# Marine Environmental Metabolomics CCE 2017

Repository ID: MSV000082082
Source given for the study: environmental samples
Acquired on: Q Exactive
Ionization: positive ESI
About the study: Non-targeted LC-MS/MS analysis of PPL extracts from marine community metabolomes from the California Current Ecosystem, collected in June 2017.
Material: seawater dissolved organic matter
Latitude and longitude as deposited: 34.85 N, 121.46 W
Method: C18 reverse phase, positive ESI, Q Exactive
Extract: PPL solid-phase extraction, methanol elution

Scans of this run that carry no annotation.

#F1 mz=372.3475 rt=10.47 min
81.0701  56; 83.0857  96; 85.1014  23; 93.0699  13; 95.0857  71; 97.0649  9; 97.1013  100; 107.0857  14; 109.1014  39; 111.0805  13; 111.1170  67; 119.0858  10; 121.1012  24; 123.1168  21; 125.0961  12; 125.1326  21; 133.1012  16; 135.1171  23; 137.1327  14; 141.1276  10; 147.1167  19; 149.1329  11; 151.1488  9; 155.1429  8; 161.1326  18; 165.1277  13; 175.1485  15; 189.1643  9; 193.1589  12; 301.2884  32; 309.3148  10; 319.2997  51; 336.3252  13; 337.3100  11; 354.3371  40; 355.3215  36.

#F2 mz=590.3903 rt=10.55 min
86.0967  5; 104.1071  85; 132.1022  24; 472.3654  4; 590.3914  100.

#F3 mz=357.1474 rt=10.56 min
81.0698  2; 83.0854  2; 109.1015  3; 137.9580  2; 246.9771  2; 269.0048  2; 296.2948  38; 309.8981  2; 310.8996  2; 339.2296  3; 345.2401  2; 355.3161  2; 357.1473  100.

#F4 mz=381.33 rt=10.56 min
95.0160  1; 95.0856  1; 109.1014  1; 113.0164  1; 129.0480  14; 131.0271  2; 145.0430  16; 147.0222  1; 321.2030  1; 345.2744  1; 347.2887  3; 363.3201  7; 365.2986  4; 381.3303  100.

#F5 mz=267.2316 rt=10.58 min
81.0701  47; 83.0857  28; 85.0650  14; 85.1014  31; 93.0702  13; 95.0492  13; 95.0856  75; 97.0647  9; 97.1015  24; 98.9842  26; 99.0444  10; 107.0858  16; 109.0649  13; 109.1014  50; 111.0807  10; 113.0598  51; 119.0860  9; 121.1015  12; 123.0806  72; 123.1168  18; 133.1015  10; 135.1172  12; 137.0963  17; 141.0908  16; 147.1172  9; 165.1642  11; 179.1433  14; 181.1589  14; 183.1745  24; 191.1795  10; 209.1904  11; 211.1696  13; 231.2110  12; 235.1123  32; 249.2213  62; 267.2321  100.

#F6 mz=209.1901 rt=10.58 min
80.9481  1; 81.0702  2; 83.0493  11; 83.0857  1; 93.0699  2; 95.0857  3; 97.0649  7; 107.0857  3; 109.1013  4; 111.0805  5; 117.9594  3; 121.1013  5; 123.1168  1; 125.0963  9; 135.1171  2; 135.9703  1; 139.1118  5; 150.0664  2; 153.1273  2; 167.1432  1; 181.1577  1; 191.1794  2; 209.1902  100.

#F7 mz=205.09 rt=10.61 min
90.9478  3; 113.9639  53; 121.0285  3; 131.9745  38; 149.0237  100; 154.9906  10.

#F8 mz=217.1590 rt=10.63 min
80.9480  2; 90.9766  1; 119.0856  2; 133.1013  3; 143.0857  2; 145.1013  1; 156.0935  1; 157.1014  4; 159.1169  3; 161.0963  3; 170.1092  3; 171.1169  17; 173.1326  2; 175.1121  1; 175.1482  2; 184.1248  2; 199.1482  14; 217.1590  100.

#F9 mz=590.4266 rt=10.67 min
85.1013  20; 87.0442  11; 89.0599  100; 104.1073  2; 107.0706  3; 121.0649  25; 131.0702  3; 133.0860  67; 135.0805  5; 147.0808  12; 149.0963  8; 163.1119  5; 165.0914  21; 177.1125  19; 193.1228  2; 209.1174  6; 221.1387  2; 247.2059  30; 291.2314  42; 335.2581  8; 421.1696  2; 447.2596  10; 447.3468  5; 573.3998  23.

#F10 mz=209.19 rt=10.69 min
79.0544  1; 81.0701  4; 83.0494  3; 83.0857  2; 85.1013  24; 93.0700  5; 95.0856  45; 97.0649  3; 97.1012  4; 107.0856  11; 109.1013  4; 111.0806  12; 113.0962  26; 121.1012  6; 123.1170  1; 125.0963  4; 135.1169  2; 139.1118  7; 149.1326  1; 153.1275  1; 165.1643  1; 167.1433  3; 191.1796  4; 209.1902  100.

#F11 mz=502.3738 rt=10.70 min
85.1014  20; 87.0442  6; 89.0598  100; 93.0700  7; 119.0493  2; 121.0649  59; 133.0861  74; 135.0804  6; 147.0804  9; 149.0966  7; 163.1119  8; 165.0912  38; 177.1124  23; 209.1180  16; 247.2058  25; 253.1440  2; 271.1552  6; 291.2315  47; 315.1792  3; 335.2581  6; 359.2068  57; 447.3464  5; 485.3475  36.

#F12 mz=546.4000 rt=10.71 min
75.9419  3; 85.1014  18; 87.0444  7; 89.0598  100; 121.0651  37; 133.0860  71; 135.0809  6; 147.0804  6; 149.0965  15; 160.9406  4; 165.0912  25; 177.1123  24; 209.1174  17; 247.2055  21; 291.2322  32; 295.7661  4; 335.2593  6; 337.7273  4; 339.9393  4; 403.2324  22; 529.3727  21.

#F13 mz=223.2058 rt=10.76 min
79.0545  1; 81.0701  3; 83.0493  6; 83.0857  5; 85.1014  1; 93.0699  4; 95.0856  4; 97.0649  4; 97.1012  2; 107.0856  3; 109.1012  3; 111.0805  10; 111.1171  1; 113.0963  1; 121.1013  3; 123.1166  1; 125.0963  5; 135.1167  2; 139.1118  24; 139.1484  1; 149.0236  1; 149.1325  2; 151.1482  1; 153.1276  13; 163.1485  1; 165.1642  1; 167.1431  3; 181.1585  2; 205.1953  3; 223.2060  100.

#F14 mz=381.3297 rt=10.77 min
95.0163  1; 95.0855  1; 113.0169  1; 129.0479  14; 131.0271  3; 133.0856  1; 145.0430  18; 147.0225  1; 195.1226  1; 299.2776  1; 345.2733  1; 347.2888  3; 363.3193  8; 365.2990  3; 381.3305  100.

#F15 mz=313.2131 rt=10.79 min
81.0701  5; 83.0857  5; 85.1016  3; 95.0858  4; 100.9327  2; 109.1013  5; 123.1170  3; 203.0932  2; 268.2617  3; 272.2592  6; 313.2117  100.

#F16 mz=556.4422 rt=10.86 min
85.1014  17; 87.0443  3; 89.0598  100; 97.1013  2; 99.1172  2; 107.0705  4; 111.1167  4; 117.0913  7; 133.0861  62; 169.1954  3; 177.1123  23; 213.2214  3; 221.1388  4; 257.2480  8; 301.2732  5; 371.2288  8; 447.3473  4; 539.4164  16.

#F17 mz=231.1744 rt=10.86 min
107.0607  1; 118.9908  1; 119.0858  1; 143.0855  2; 147.1167  2; 156.0936  1; 157.1012  2; 159.1173  1; 171.1172  19; 173.1327  2; 175.1121  1; 185.1321  4; 189.1276  1; 189.1641  2; 201.1270  1; 213.1640  9; 231.1745  100.

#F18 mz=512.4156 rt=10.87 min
85.1014  18; 87.0441  4; 89.0599  100; 97.1014  5; 99.1171  3; 107.0705  3; 111.1168  3; 117.0914  6; 133.0861  62; 169.1955  2; 177.1125  21; 213.2206  3; 221.1392  3; 239.1493  2; 257.2478  9; 283.1750  2; 301.2732  6; 327.2015  12; 447.3458  4; 495.3893  19.

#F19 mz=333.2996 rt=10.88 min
85.1014  68; 89.0598  100; 99.1165  2; 104.9677  7; 107.0702  8; 122.9787  8; 133.0862  22; 151.0968  58.

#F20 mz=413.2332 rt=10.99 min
102.1339  3; 139.9797  3; 188.9833  19; 208.7908  3; 242.0946  34; 301.1073  50; 372.1676  4; 413.2353  100.

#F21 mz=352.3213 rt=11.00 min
79.0544  4; 81.0701  60; 83.0857  18; 93.0700  7; 95.0856  69; 97.0649  4; 97.1012  13; 107.0855  8; 109.1013  42; 111.1170  5; 119.0854  4; 121.1012  12; 123.1169  25; 133.1013  6; 135.1168  11; 137.1326  12; 141.1275  7; 145.1014  4; 147.1169  4; 149.1322  6; 151.1483  6; 153.1276  6; 159.1166  3; 161.1328  6; 163.1480  4; 165.1637  4; 173.1325  5; 179.1431  4; 187.1484  5; 223.1695  4; 251.2001  4; 299.2724  5; 307.2991  7; 317.2838  16; 335.2944  100; 352.3216  27.

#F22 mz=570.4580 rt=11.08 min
85.1013  17; 87.0441  6; 89.0599  100; 97.1013  3; 111.1171  2; 117.0910  6; 133.0861  58; 177.1124  24; 271.2632  8; 283.1739  3; 315.2896  2; 371.2269  9; 447.3444  2; 553.4332  11.

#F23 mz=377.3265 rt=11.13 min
76.0017  3; 85.1014  22; 89.0599  100; 107.0701  4; 133.0863  49; 151.0965  9; 156.1390  4; 177.1132  4; 195.1233  29; 377.3215  5.

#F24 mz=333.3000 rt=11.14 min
85.1014  31; 89.0599  100; 107.0703  8; 122.9788  4; 133.0860  18; 151.0970  28.

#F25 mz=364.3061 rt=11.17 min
85.1015  32; 89.0599  100; 97.1014  4; 107.0704  5; 117.0548  3; 133.0861  28; 135.0656  2; 151.0968  75; 161.0808  9; 179.0921  9; 270.7668  2; 319.2850  23; 347.2788  4.

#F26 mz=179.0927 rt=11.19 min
95.0605  20; 96.0558  3; 97.0398  2; 110.0711  3; 120.0558  6; 137.0824  100; 138.0664  2; 161.0600  2; 161.0825  2; 179.0931  17.

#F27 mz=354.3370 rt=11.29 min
81.0702  72; 83.0858  92; 85.1016  7; 93.0700  14; 95.0857  84; 97.0650  8; 97.1013  100; 100.0758  7; 103.0755  22; 105.0698  6; 107.0855  19; 109.1013  58; 111.1169  50; 114.0916  8; 119.0858  16; 121.1013  32; 123.1170  30; 125.1327  15; 133.1013  17; 135.1169  22; 137.1326  7; 147.1168  15; 149.1330  9; 153.1279  7; 161.1327  16; 163.1480  7; 165.1643  6; 175.1487  20; 177.1644  8; 179.1435  7; 193.1592  7; 212.2009  13; 301.2895  31; 319.2998  62; 336.3261  17; 354.3362  20.

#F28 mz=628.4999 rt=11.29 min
83.0858  5; 85.1014  17; 87.0441  6; 89.0599  100; 97.1013  5; 107.0705  2; 111.1168  3; 117.0910  7; 133.0861  62; 177.1125  21; 221.1391  4; 241.2531  2; 285.2785  7; 329.3052  4; 415.2525  5; 447.3496  4; 611.4754  9; 628.5010  4.

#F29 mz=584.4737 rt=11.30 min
83.0859  5; 85.1014  20; 87.0443  6; 89.0598  100; 97.1012  6; 111.1171  3; 117.0913  5; 133.0861  56; 177.1125  19; 221.1381  4; 283.1757  4; 285.2781  8; 329.3064  5; 371.2284  5; 447.3488  4; 567.4487  10.

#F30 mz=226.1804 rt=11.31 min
79.0545  22; 81.0701  82; 83.0494  6; 83.0858  18; 85.0650  5; 91.0543  13; 93.0700  38; 95.0856  85; 97.0649  13; 97.1012  9; 105.0701  9; 107.0856  59; 109.0650  6; 109.1013  15; 111.0806  11; 114.0916  5; 116.9721  7; 117.0700  8; 117.9799  16; 121.1013  26; 125.0963  5; 131.0857  48; 133.1015  6; 135.1170  8; 145.1014  11; 147.1170  17; 149.1327  24; 161.9698  20; 163.1484  34; 173.1327  100; 180.1749  12; 184.0248  5; 191.1433  26; 208.1699  7; 209.1538  25; 226.1806  38.

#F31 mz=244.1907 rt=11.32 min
79.0546  28; 81.0702  100; 83.0858  69; 85.0650  11; 91.0547  20; 93.0701  40; 95.0857  86; 97.0652  34; 97.1014  44; 105.0700  10; 107.0857  57; 109.1016  8; 111.0809  25; 114.0914  8; 121.1012  52; 123.1165  9; 131.0859  28; 133.1012  67; 145.1018  10; 147.1172  24; 149.1332  35; 151.1119  9; 163.1484  83; 167.1447  9; 168.8532  6; 173.1328  53; 180.1753  22; 181.1592  35; 191.1442  30; 198.1866  7; 200.1656  6; 209.1541  83; 217.1612  6; 226.1805  97; 227.1649  11; 244.1911  23.

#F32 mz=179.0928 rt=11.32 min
95.0605  22; 96.0557  4; 110.0714  4; 120.0559  5; 137.0824  100; 138.0663  3; 161.0824  2; 179.0932  18.

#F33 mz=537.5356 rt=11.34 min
281.2951  27; 282.2793  100; 299.3057  20; 537.5372  6.

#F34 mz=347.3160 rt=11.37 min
83.0858  3; 85.1014  15; 89.0599  100; 107.0704  7; 133.0859  19; 151.0968  28.

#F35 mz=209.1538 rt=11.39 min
79.0545  22; 81.0702  100; 83.0858  23; 86.0605  7; 91.0541  9; 93.0700  42; 94.0778  9; 95.0856  100; 97.0648  27; 98.0725  8; 107.0856  34; 109.1011  9; 111.0805  9; 114.0915  21; 119.0856  6; 121.1014  12; 128.1071  6; 131.0855  31; 147.1172  12; 149.0963  12; 149.1327  21; 150.0655  7; 150.1023  5; 163.1108  6; 163.1488  11; 173.1326  55; 174.1363  7; 175.2016  6; 191.1438  25; 209.1542  84.

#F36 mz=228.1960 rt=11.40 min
79.0545  4; 81.0701  41; 83.0858  35; 85.0653  4; 91.0542  4; 93.0702  16; 95.0857  100; 97.0649  5; 97.1012  28; 105.0697  3; 107.0858  5; 109.1014  58; 111.0808  6; 111.1174  3; 116.9521  10; 117.9599  6; 118.9677  22; 119.0859  11; 119.9754  42; 121.1015  4; 123.0809  5; 123.1172  5; 133.1015  20; 134.9628  11; 135.1171  5; 135.9704  3; 137.0964  11; 142.9914  6; 147.1171  12; 151.1490  8; 163.9653  47; 175.1486  75; 181.9765  5; 193.1590  41; 211.1698  12; 228.1963  14.

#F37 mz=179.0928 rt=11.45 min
95.0605  20; 96.0556  3; 110.0715  2; 120.0559  6; 122.0715  2; 137.0825  100; 138.0666  3; 161.0830  3; 179.0932  20.

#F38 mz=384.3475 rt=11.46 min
79.0542  2; 81.0701  19; 83.0857  34; 85.1016  7; 86.0602  4; 92.0529  3; 93.0702  4; 95.0857  20; 97.0649  9; 97.1013  29; 100.0759  13; 107.0858  9; 109.1012  17; 111.0804  8; 111.1170  19; 114.0914  8; 121.1012  14; 123.1172  9; 125.0963  3; 125.1332  2; 128.1074  9; 135.1173  16; 137.1328  2; 139.1118  7; 142.1228  8; 149.1326  12; 156.1381  2; 163.1484  7; 177.1637  4; 200.9033  2; 200.9220  2; 212.2012  3; 303.3044  19; 321.3162  30; 338.3008  4; 338.3418  100.

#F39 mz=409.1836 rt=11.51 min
89.0420  5; 116.0530  76; 172.1158  100; 204.0879  26.

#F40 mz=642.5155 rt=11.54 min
83.0857  4; 85.1013  19; 87.0440  8; 89.0598  100; 97.1009  4; 117.0910  9; 133.0861  59; 177.1124  18; 299.2952  10; 343.3214  3; 415.2557  4; 455.2068  2; 625.4893  5.
